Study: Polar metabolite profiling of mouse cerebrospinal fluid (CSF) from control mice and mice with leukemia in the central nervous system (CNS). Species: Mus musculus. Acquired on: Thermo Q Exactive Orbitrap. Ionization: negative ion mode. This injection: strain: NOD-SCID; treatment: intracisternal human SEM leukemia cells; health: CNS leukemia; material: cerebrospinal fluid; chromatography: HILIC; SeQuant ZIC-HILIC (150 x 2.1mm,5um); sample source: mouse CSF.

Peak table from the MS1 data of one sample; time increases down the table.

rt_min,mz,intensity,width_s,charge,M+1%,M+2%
6.87,221.067,7.8e5,14,-,-,-
6.87,333.064,5.8e5,29,-,-,-
6.90,173.001,4.5e5,10,-,-,-
6.95,155.010,2.4e6,32,-,-,-
6.95,213.982,1.1e6,37,-,-,-
6.95,178.044,5.7e5,46,-,-,-
6.95,123.902,4.9e5,33,-,-,-
6.98,288.044,4.0e5,24,-,-,-
7.00,792.940,4.6e6,6,1,32,-
7.00,229.987,4.0e6,3,-,-,-
7.00,426.938,3.6e6,3,1,16,-
7.00,583.016,1.5e6,4,-,-,-
7.00,122.991,1.3e6,6,-,-,-
7.00,568.983,1.2e6,21,-,-,-
7.00,321.985,1.1e6,3,-,-,-
7.00,275.980,8.7e5,3,-,-,-
7.00,148.994,8.1e5,30,-,-,-
7.00,277.996,7.2e5,3,-,-,-
7.00,303.975,6.7e5,3,-,-,-
7.00,395.171,6.4e5,5,-,-,-
7.00,309.985,6.1e5,4,-,-,-
7.00,273.976,6.0e5,4,-,-,-
7.00,395.995,5.9e5,8,-,-,-
7.00,271.027,5.7e5,19,-,-,-
7.00,261.981,5.1e5,3,-,-,-
7.00,394.916,4.8e5,5,-,-,-
7.00,233.048,4.4e5,8,-,-,-
7.00,422.996,4.0e5,6,-,-,-
7.03,365.037,3.0e6,20,-,-,-
7.03,306.064,7.4e5,14,-,-,-
7.03,435.079,5.1e5,24,-,-,-
7.06,287.041,3.2e6,27,-,-,-
7.06,173.001,8.2e5,11,-,-,-
7.06,369.008,7.1e5,10,-,-,-
7.06,134.046,6.3e5,19,-,-,-
7.06,421.064,4.5e5,18,-,-,-
7.08,280.104,6.2e5,19,-,-,-
7.08,451.074,6.6e5,16,1,21,-
7.10,397.026,4.3e5,22,-,-,-
7.11,201.026,2.3e6,25,-,-,-
7.14,355.053,9.8e5,11,-,-,-
7.14,217.083,6.3e5,8,-,-,-
7.14,403.089,6.0e5,14,-,-,-
7.14,178.072,5.6e5,10,-,-,-
7.16,351.075,4.5e6,12,1,11,-
7.16,350.078,1.1e6,12,-,-,-
7.16,411.043,6.7e5,13,-,-,-
7.16,344.031,5.3e5,14,-,-,-
7.16,430.018,1.7e6,16,1,16,-
7.16,279.053,1.4e6,9,1,10,-
7.16,290.069,1.4e6,6,-,-,-
7.16,306.053,1.4e6,11,-,-,-
7.16,334.059,9.5e5,16,-,-,-
7.16,288.054,6.9e5,19,-,-,-
7.16,392.101,5.4e5,6,1,33,36
7.16,266.999,5.2e5,5,-,-,-
7.16,217.003,4.9e5,19,-,-,-
7.16,88.040,4.8e5,13,-,-,-
7.16,359.024,4.7e5,11,-,-,-
7.18,357.075,3.9e5,5,-,-,-
7.19,327.057,4.4e6,4,1,10,-
7.19,122.086,3.9e6,21,-,-,-
7.19,369.014,2.6e6,4,-,-,-
7.19,116.072,2.6e6,19,-,-,-
7.19,345.028,2.5e6,10,-,-,-
7.19,206.067,5.7e5,16,-,-,-
7.19,391.089,4.6e5,14,-,-,-
7.19,473.075,4.5e5,5,-,-,-
7.21,465.070,2.0e6,10,-,-,-
7.21,403.069,5.7e5,13,-,-,-
7.21,464.073,4.4e5,10,-,-,-
7.22,187.073,4.2e6,8,-,-,-
7.22,507.081,3.0e6,5,1,18,-
7.22,116.035,2.9e6,40,-,-,-
7.22,247.046,2.2e6,24,-,-,-
7.22,379.070,2.0e6,5,-,-,-
7.22,313.057,2.0e6,8,-,-,-
7.22,362.042,1.7e6,17,-,-,-
7.22,290.057,1.6e6,5,-,-,-
7.22,433.080,1.6e6,17,-,-,-
7.22,389.074,1.6e6,13,1,14,88
7.22,169.018,1.5e6,8,-,-,-
7.22,539.008,1.3e6,5,1,20,-
7.22,349.059,1.1e6,6,-,-,-
7.22,258.062,1.1e6,11,-,-,-
7.22,364.058,1.1e6,5,-,-,-
7.22,169.062,1.0e6,13,-,-,-
7.22,247.063,1.0e6,3,-,-,-
7.22,421.080,1.0e6,8,-,-,-
7.22,359.044,8.4e5,6,-,-,-
7.22,237.062,8.2e5,13,-,-,-
7.22,386.974,8.0e5,6,-,-,-
7.22,451.091,7.3e5,6,-,-,-
7.22,142.051,6.8e5,83,-,-,-
7.22,315.053,6.7e5,8,-,-,-
7.22,218.067,6.4e5,5,-,-,-
7.22,375.075,6.3e5,4,-,-,-
7.22,172.062,6.3e5,19,-,-,-
7.22,447.060,6.2e5,23,-,-,-
7.22,227.068,5.9e5,4,-,-,-
7.22,434.063,5.8e5,6,-,-,-
7.22,184.025,5.7e5,17,-,-,-
7.22,288.073,5.6e5,6,-,-,-
7.22,181.062,5.5e5,13,-,-,-
7.22,286.057,5.2e5,13,-,-,-
7.22,378.075,5.1e5,3,-,-,-
7.22,506.083,5.1e5,8,-,-,-
7.22,283.046,5.0e5,11,-,-,-
7.22,270.062,4.7e5,14,-,-,-
7.22,74.025,3.9e5,16,-,-,-
7.22,328.068,3.9e5,11,-,-,-
7.24,407.065,4.2e6,5,1,10,-
7.24,588.041,1.5e6,7,1,34,-
7.24,406.069,1.4e6,6,-,-,-
7.24,463.091,1.0e6,6,-,-,-
7.24,234.062,1.0e6,6,-,-,-
7.24,368.983,8.1e5,10,-,-,-
7.24,347.063,7.8e5,11,-,-,-
7.24,334.022,6.0e5,17,-,-,-
7.24,385.090,5.1e5,13,-,-,-
7.24,322.123,4.6e5,10,-,-,-
7.24,146.046,5.0e6,10,-,-,-
7.24,329.019,4.9e6,4,-,-,-
7.24,133.014,4.3e6,14,-,-,-
7.24,730.993,3.9e6,6,-,-,-
7.24,155.046,3.5e6,11,-,-,-
7.24,319.048,3.3e6,6,1,11,-
7.24,300.073,3.2e6,6,1,17,-
7.24,435.060,3.2e6,6,1,13,-
7.24,246.030,3.1e6,5,1,13,32
7.24,292.011,2.8e6,9,-,-,-
7.24,165.067,2.5e6,30,-,-,-
7.24,151.051,2.5e6,13,-,-,-
7.24,364.070,2.4e6,5,1,26,-
7.24,557.019,2.1e6,5,-,-,-
7.24,315.073,2.0e6,8,1,17,-
7.24,393.049,2.0e6,13,-,-,-
7.24,259.046,1.9e6,7,-,-,-
7.24,401.040,1.8e6,5,-,-,-
7.24,389.054,1.8e6,7,-,-,-
7.24,147.066,1.7e6,8,-,-,-
7.24,229.036,1.7e6,11,-,-,-
7.24,437.075,1.7e6,5,-,-,-
7.24,329.052,1.4e6,8,-,-,-
7.24,400.056,1.4e6,7,-,-,-
7.24,125.024,1.4e6,60,-,-,-
7.24,188.057,1.4e6,8,-,-,-
7.24,83.014,1.3e6,16,-,-,-
7.24,155.035,1.2e6,64,-,-,-
7.24,363.074,1.2e6,6,-,-,-
7.24,73.030,1.2e6,35,-,-,-
7.24,122.007,1.2e6,10,-,-,-
7.24,271.057,1.1e6,5,-,-,-
7.24,274.057,1.1e6,13,-,-,-
7.24,152.035,1.1e6,33,-,-,-
7.24,537.091,1.1e6,6,-,-,-
7.24,91.249,1.1e6,8,-,-,-
7.24,202.072,1.1e6,10,-,-,-
7.24,569.019,1.1e6,5,-,-,-
7.24,479.085,1.0e6,6,-,-,-
7.24,111.020,1.0e6,13,-,-,-
7.24,395.064,1.0e6,5,-,-,-
7.24,361.045,9.9e5,4,-,-,-
7.24,377.073,9.8e5,12,-,-,-
7.24,495.080,9.2e5,9,-,-,-
7.24,232.046,9.0e5,6,-,-,-
7.24,231.032,9.0e5,5,-,-,-
7.24,418.068,8.2e5,7,-,-,-
7.24,225.041,8.1e5,11,-,-,-
7.24,303.073,8.1e5,9,-,-,-
7.24,579.103,7.8e5,4,-,-,-
7.24,220.083,7.5e5,8,-,-,-
7.24,123.015,7.5e5,6,-,-,-
7.24,419.084,7.0e5,9,-,-,-
7.24,276.042,6.9e5,6,-,-,-
7.24,452.041,6.9e5,6,-,-,-
7.24,273.062,6.8e5,13,-,-,-
7.24,345.064,6.6e5,6,-,-,-
7.24,405.069,6.6e5,8,-,-,-
7.24,475.091,6.4e5,5,-,-,-
7.24,173.046,5.8e5,11,-,-,-
7.24,246.043,5.6e5,8,-,-,-
7.24,359.030,5.5e5,8,-,-,-
7.24,274.038,4.8e5,3,-,-,-
7.24,373.045,4.7e5,5,-,-,-
7.24,257.011,4.7e5,5,-,-,-
7.24,333.083,4.6e5,14,-,-,-
7.24,435.095,4.5e5,6,-,-,-
7.24,320.080,4.5e5,5,-,-,-
7.24,168.030,4.5e5,46,-,-,-
7.24,185.046,4.5e5,6,-,-,-
7.24,301.067,4.4e5,6,-,-,-
7.24,505.101,4.1e5,6,-,-,-
7.24,464.087,4.0e5,5,-,-,-
7.24,519.080,3.9e5,8,-,-,-
7.26,272.972,1.7e6,5,-,-,-
7.26,419.051,1.7e6,6,-,-,-
7.26,387.059,1.1e6,8,-,-,-
7.26,394.081,1.0e6,5,-,-,-
7.26,396.971,9.3e5,8,-,-,-
7.26,461.061,7.9e5,5,-,-,-
7.26,357.048,7.6e5,8,-,-,-
7.26,241.021,7.1e5,13,-,-,-
7.26,388.058,6.6e5,8,-,-,-
7.26,504.987,5.5e5,6,-,-,-
7.26,409.081,4.9e5,6,-,-,-
7.26,399.072,3.9e5,5,-,-,-
7.27,204.052,4.2e6,8,-,-,-
7.27,113.024,4.2e6,10,-,-,-
7.27,277.038,3.4e6,6,-,-,-
7.27,419.065,3.3e6,8,-,-,-
7.27,169.014,3.2e6,8,-,-,-
7.27,318.051,3.0e6,5,-,-,-
7.27,359.063,3.0e6,13,1,22,42
7.27,174.041,2.9e6,10,-,-,-
7.27,593.961,2.8e6,6,1,17,19
7.27,276.053,2.4e6,5,-,-,-
7.27,277.057,2.4e6,6,-,-,-
7.27,142.015,2.2e6,10,-,-,-
7.27,175.025,2.2e6,13,-,-,-
7.27,199.025,2.1e6,10,-,-,-
7.27,106.981,2.0e6,6,-,-,-
7.27,249.062,1.8e6,11,-,-,-
7.27,301.038,1.7e6,6,-,-,-
7.27,140.035,1.7e6,68,-,-,-
7.27,75.011,1.6e6,6,-,-,-
7.27,381.970,1.6e6,7,-,-,-
7.27,202.041,1.4e6,6,-,-,-
7.27,255.062,1.3e6,10,-,-,-
7.27,273.073,1.3e6,12,-,-,-
7.27,132.030,1.3e6,10,-,-,-
7.27,203.056,1.3e6,10,-,-,-
7.27,124.040,1.1e6,119,-,-,-
7.27,345.047,1.1e6,24,-,-,-
7.27,167.005,9.9e5,13,-,-,-
7.27,157.026,9.3e5,6,-,-,-
7.27,295.056,8.8e5,16,-,-,-
7.27,292.068,8.1e5,10,-,-,-
7.27,436.091,8.1e5,6,1,42,-
7.27,275.996,8.0e5,10,-,-,-
7.27,264.044,7.9e5,14,-,-,-
7.27,198.041,7.7e5,10,-,-,-
7.27,74.991,7.3e5,6,-,-,-
7.27,303.084,7.3e5,8,-,-,-
7.27,384.051,7.2e5,5,-,-,-
7.27,227.020,7.2e5,5,-,-,-
7.27,327.036,7.1e5,6,-,-,-
7.27,446.062,6.8e5,8,-,-,-
7.27,319.035,6.8e5,3,-,-,-
7.27,244.046,6.6e5,13,-,-,-
7.27,248.078,6.5e5,15,-,-,-
7.27,494.097,6.5e5,5,-,-,-
7.27,256.047,6.5e5,6,-,-,-
7.27,245.067,6.4e5,5,-,-,-
7.27,274.025,6.3e5,5,-,-,-
7.27,275.058,6.2e5,8,-,-,-
7.27,341.052,5.8e5,8,-,-,-
7.27,228.052,5.8e5,11,-,-,-
7.27,418.081,5.6e5,5,-,-,-
7.27,355.976,5.4e5,6,-,-,-
7.27,273.042,5.4e5,5,-,-,-
7.27,332.062,5.2e5,5,-,-,-
7.27,618.053,5.0e5,6,-,-,-
7.27,255.051,5.0e5,5,-,-,-
7.27,491.086,5.0e5,6,-,-,-
7.27,637.109,5.0e5,5,-,-,-
7.27,383.062,4.9e5,10,-,-,-
7.27,536.108,4.8e5,5,-,-,-
7.27,477.053,4.7e5,11,-,-,-
7.27,417.069,4.7e5,9,-,-,-
7.27,511.088,4.5e5,5,-,-,-
7.27,306.083,4.5e5,6,-,-,-
7.27,393.085,4.5e5,7,-,-,-
7.27,533.984,4.4e5,5,-,-,-
7.27,202.036,4.4e5,8,-,-,-
7.27,384.079,4.3e5,5,-,-,-
7.27,371.063,4.3e5,24,-,-,-
7.27,503.086,4.1e5,11,-,-,-
7.27,253.035,4.1e5,10,-,-,-
7.27,268.047,4.1e5,8,-,-,-
7.27,334.078,4.0e5,5,-,-,-
7.27,402.072,4.0e5,8,-,-,-
7.29,433.066,1.5e6,8,-,-,-
7.29,376.058,7.4e5,8,-,-,-
7.29,313.021,4.4e5,7,-,-,-
7.29,444.046,4.3e5,5,-,-,-
7.30,377.054,2.5e6,8,1,14,-
7.30,527.008,2.2e6,5,1,27,-
7.30,72.993,2.0e6,11,-,-,-
7.30,149.046,1.9e6,10,-,-,-
7.30,289.038,1.7e6,7,-,-,-
7.30,361.078,1.7e6,22,-,-,-
7.30,287.008,1.2e6,5,-,-,-
7.30,347.044,1.2e6,10,-,-,-
7.30,205.036,1.2e6,13,-,-,-
7.30,183.030,1.2e6,30,-,-,-
7.30,333.046,1.2e6,11,-,-,-
7.30,131.035,1.0e6,13,-,-,-
7.30,430.067,1.0e6,6,-,-,-
7.30,271.046,1.0e6,14,-,-,-
7.30,215.068,8.6e5,10,-,-,-
7.30,255.015,8.5e5,7,-,-,-
7.30,299.041,6.7e5,21,-,-,-
7.30,112.040,6.5e5,45,-,-,-
7.30,296.476,6.3e5,5,-,-,-
7.30,156.030,6.0e5,10,-,-,-
7.30,389.041,5.4e5,8,-,-,-
7.30,345.084,5.2e5,13,-,-,-
7.30,354.068,5.2e5,5,-,-,-
7.30,276.073,5.1e5,16,-,-,-
7.30,284.041,4.8e5,10,-,-,-
7.30,407.084,4.7e5,8,-,-,-
7.30,343.012,4.3e5,5,-,-,-
7.30,533.096,4.2e5,8,-,-,-
7.30,353.073,3.9e5,8,-,-,-
7.32,362.055,3.6e6,5,1,28,-
7.32,463.054,3.1e6,10,1,21,-
7.32,504.068,9.8e5,6,-,-,-
7.32,71.014,4.8e6,17,-,-,-
7.32,353.037,4.8e6,11,1,11,-
7.32,505.065,4.1e6,6,1,19,-
7.32,171.041,3.8e6,13,-,-,-
7.32,245.030,3.2e6,22,-,-,-
7.32,405.049,3.0e6,7,-,-,-
7.32,332.031,2.4e6,6,-,-,-
7.32,304.068,2.4e6,10,-,-,-
7.32,289.029,2.2e6,14,-,-,-
7.32,244.015,2.1e6,6,-,-,-
7.32,387.038,2.1e6,6,-,-,-
7.32,230.011,2.0e6,12,-,-,-
7.32,298.003,1.6e6,11,-,-,-
7.32,309.083,1.5e6,9,-,-,-
7.32,264.073,1.3e6,17,-,-,-
7.32,317.052,1.2e6,16,-,-,-
7.32,401.054,1.1e6,5,-,-,-
7.32,404.053,8.9e5,6,-,-,-
7.32,462.057,8.8e5,7,-,-,-
7.32,556.983,8.2e5,8,1,40,-
7.32,241.036,7.5e5,22,-,-,-
7.32,173.057,7.3e5,14,-,-,-
7.32,317.033,7.0e5,8,-,-,-
7.32,243.015,6.8e5,7,-,-,-
7.32,259.027,6.7e5,7,-,-,-
7.32,375.038,6.2e5,6,-,-,-
7.32,369.047,6.0e5,15,-,-,-
7.32,184.062,6.0e5,19,-,-,-
7.32,289.021,5.8e5,5,-,-,-
7.32,288.041,5.7e5,5,-,-,-
7.32,366.040,4.8e5,11,-,-,-
7.32,114.020,4.6e5,45,-,-,-
7.34,279.036,1.4e6,10,-,-,-
7.34,330.028,8.3e5,6,-,-,-
7.35,327.960,2.1e6,10,1,11,12
7.35,433.044,1.8e6,8,1,19,-
7.35,152.996,1.7e6,10,-,-,-
7.35,277.020,1.7e6,6,-,-,-
7.35,417.049,1.4e6,13,-,-,-
7.35,403.033,1.0e6,7,-,-,-
7.35,150.002,7.0e5,8,-,-,-
7.35,477.070,6.9e5,12,-,-,-
7.35,392.052,6.9e5,6,-,-,-
7.35,332.044,6.5e5,6,-,-,-
7.35,118.051,6.1e5,8,-,-,-
7.35,112.988,4.1e5,8,-,-,-
7.37,535.075,2.3e6,8,1,24,-
7.37,373.023,6.1e5,8,-,-,-
7.37,432.048,4.4e5,8,-,-,-
7.38,395.047,2.0e6,17,-,-,-
7.38,231.015,1.2e6,6,-,-,-
7.38,275.004,9.7e5,11,-,-,-
7.38,376.034,6.6e5,8,-,-,-
7.38,230.067,6.1e5,15,-,-,-
7.38,434.063,5.4e5,6,-,-,-
7.38,181.062,4.8e5,21,-,-,-
7.38,302.052,4.3e5,16,-,-,-
7.38,110.991,4.3e5,13,-,-,-
7.38,523.075,4.0e5,5,-,-,-
7.39,259.985,1.3e6,25,-,-,-
7.39,360.039,1.2e6,11,-,-,-
7.40,120.070,2.4e6,17,-,-,-
7.40,315.017,1.5e6,7,-,-,-
7.40,392.065,1.4e6,14,-,-,-
7.40,114.056,1.2e6,17,-,-,-
7.40,200.057,1.2e6,24,-,-,-
7.40,364.042,1.0e6,16,-,-,-
7.40,425.058,9.1e5,10,-,-,-
7.40,274.025,8.7e5,7,-,-,-
7.40,534.078,8.0e5,6,-,-,-
7.40,126.905,7.6e5,6,-,-,-
7.40,406.044,6.9e5,10,-,-,-
7.40,387.821,6.4e5,6,-,-,-
7.40,115.008,5.9e5,10,-,-,-
7.40,137.105,5.6e5,38,-,-,-
7.40,475.054,5.2e5,20,-,-,-
7.40,455.068,4.3e5,14,-,-,-
7.40,527.089,4.3e5,10,-,-,-
7.40,157.014,4.0e5,24,-,-,-
7.40,88.040,4.0e5,22,-,-,-
7.40,499.094,3.9e5,12,-,-,-
7.43,85.030,2.0e6,16,-,-,-
